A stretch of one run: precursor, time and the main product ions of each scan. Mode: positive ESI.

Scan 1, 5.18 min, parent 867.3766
{865.0239[4]  456.3305[5]  456.1564[3]  455.1686[11]  454.1703[23]  453.2693[2]  453.1659[100]  452.2365[3]  439.1919[4]  437.1898[4]  428.2828[3]  412.7286[4]  412.2398[5]  394.3103[3]  393.3090[6]  374.7292[4]  372.3276[3]  371.3251[11]  335.3040[3]  302.1785[4]  293.1301[4]  269.2668[8]  268.2644[14]  264.0764[3]  261.1927[4]  189.0903[4]  183.1127[4]  177.0512[6]  175.1201[5]  122.0761[4]  113.0582[3]}

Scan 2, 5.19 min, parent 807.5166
{437.1909[2]  395.3118[3]  394.3095[24]  393.3071[100]  390.3013[2]  336.3032[4]  335.3026[13]  290.2456[7]  269.2690[3]  268.2620[12]  126.0519[7]}

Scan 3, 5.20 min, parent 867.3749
{841.9883[7]  781.6462[7]  745.3796[7]  697.4224[7]  694.3752[9]  624.6690[8]  620.7942[9]  562.3347[8]  513.2939[8]  466.1984[7]  455.1669[11]  454.1725[11]  453.2633[8]  453.1650[100]  452.2582[6]  439.3086[9]  412.2400[7]  394.3085[12]  393.3089[24]  372.3310[5]  371.3234[10]  335.3015[7]  309.1581[9]  291.1539[6]  287.1934[8]  269.2632[11]  268.2622[29]  251.1756[7]  227.1665[8]  178.0526[8]  167.0872[8]  163.0742[7]  155.0906[7]  149.0547[8]  147.0758[7]  97.1037[7]}

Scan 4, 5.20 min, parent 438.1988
{438.1948[100]  435.2810[16]  435.2429[21]  417.1754[19]  415.2005[20]  392.2405[20]  338.7074[19]  299.1757[18]  298.2308[17]  295.1965[16]  277.2042[17]  277.1744[18]  275.1689[16]  249.1536[21]  245.0813[20]  239.1387[17]  231.1392[18]  189.1286[21]  188.0283[18]  133.0862[43]  127.9914[16]  121.0983[19]  121.0349[16]  107.0848[16]  97.9657[18]  95.0807[16]}

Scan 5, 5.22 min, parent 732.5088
{694.3804[8]  686.3878[7]  677.4320[7]  652.4960[8]  640.3543[9]  562.0093[7]  451.2482[7]  416.1921[7]  393.3100[7]  379.2070[9]  369.0014[7]  365.1448[7]  357.1931[8]  349.2084[7]  345.2332[8]  333.0705[7]  319.2998[37]  319.1729[7]  318.2985[100]  300.2855[8]  295.1350[7]  282.2719[10]  272.1726[7]  265.1825[7]  252.2670[7]  237.0801[9]  211.1027[9]  202.0930[7]  185.0955[6]  177.0512[19]  173.1236[6]  162.0603[7]  146.0408[8]  145.0286[8]  109.1011[7]  103.0559[6]}

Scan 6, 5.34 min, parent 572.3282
{557.3231[13]  555.3184[12]  517.3236[8]  477.2086[8]  437.1562[8]  415.2268[10]  414.3250[8]  401.2053[9]  385.2147[8]  341.1188[8]  337.7855[12]  309.2032[8]  306.1691[8]  304.1907[13]  299.2579[10]  291.1431[13]  290.1458[21]  289.1432[100]  285.0441[8]  274.1866[8]  255.1372[8]  249.1345[10]  235.2009[10]  227.1246[25]  195.1719[8]  189.1447[10]  167.1024[8]  163.0740[8]  153.0889[9]  143.1027[10]  125.0928[9]  125.0617[9]  120.9549[11]  109.0979[8]  95.0825[8]  94.9120[8]}

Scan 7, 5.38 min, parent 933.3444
{933.3379[11]  639.2268[4]  638.2438[5]  637.2326[6]  625.2362[4]  624.2316[3]  623.2127[3]  622.2220[3]  621.2260[11]  620.2244[29]  619.2226[100]  471.0436[4]  470.0497[5]  469.0454[25]  453.0316[3]  451.0376[11]  390.0942[4]  389.0894[9]  372.0816[6]  371.0775[24]  347.0110[6]  345.0625[7]  337.1052[7]  327.0526[5]  316.3215[3]  309.0390[5]  285.0631[10]  268.0558[3]  267.0519[7]  249.0426[7]  223.0260[4]  215.0218[3]  197.0087[3]  179.0001[6]  160.9894[4]  149.0583[13]}

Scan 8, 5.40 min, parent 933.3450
{933.3339[12]  721.4308[4]  651.3788[4]  639.2375[4]  638.2474[5]  637.2262[11]  625.2440[4]  622.2208[6]  621.2228[9]  620.2237[43]  619.2225[100]  470.0469[5]  469.0456[20]  452.0435[7]  451.0343[19]  390.1001[7]  389.0883[8]  384.2409[4]  372.0813[7]  371.0793[21]  347.0110[6]  345.0668[13]  337.1022[9]  329.0003[6]  327.0517[9]  285.0639[10]  267.0537[13]  253.0790[4]  251.0525[4]  249.0392[15]  243.1521[4]  197.0067[8]  179.0014[6]  149.0577[7]  139.0483[4]  111.0755[4]}

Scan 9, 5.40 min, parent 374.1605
{315.1224[3]  268.2614[2]  150.0615[12]  149.0586[100]  106.0355[4]  105.0330[20]}

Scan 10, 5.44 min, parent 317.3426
{279.2334[2]  223.0617[2]  165.1217[2]  163.1452[2]  161.0922[3]  155.1053[2]  151.0630[3]  150.0611[18]  149.0583[100]  125.9727[2]  106.0358[5]  105.0334[13]}

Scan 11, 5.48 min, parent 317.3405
{301.2218[6]  299.2565[5]  295.1725[6]  282.0547[6]  281.2472[5]  281.0513[5]  280.2312[5]  279.2336[6]  263.2349[9]  245.2221[4]  244.2104[6]  225.0393[5]  207.1780[6]  207.1437[8]  183.1449[8]  179.1407[9]  169.1572[5]  165.1218[5]  161.1316[6]  155.1029[6]  151.0639[7]  150.0612[23]  149.0586[100]  137.1259[7]  109.1021[6]  107.0888[6]  106.0380[10]  105.0698[7]  105.0326[25]  97.9636[5]  93.9384[6]}

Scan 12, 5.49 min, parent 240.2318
{240.2302[100]  221.1271[6]  195.1194[6]  194.9916[6]  174.0404[6]  166.0454[7]  163.0748[22]  152.1042[7]  149.1299[6]  128.9875[6]  127.0731[7]  109.1042[6]  108.0870[6]  105.0363[5]  95.0814[11]  95.0497[7]}

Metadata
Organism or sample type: Homo sapiens
Acquired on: maXis
Material: skin swab
Title: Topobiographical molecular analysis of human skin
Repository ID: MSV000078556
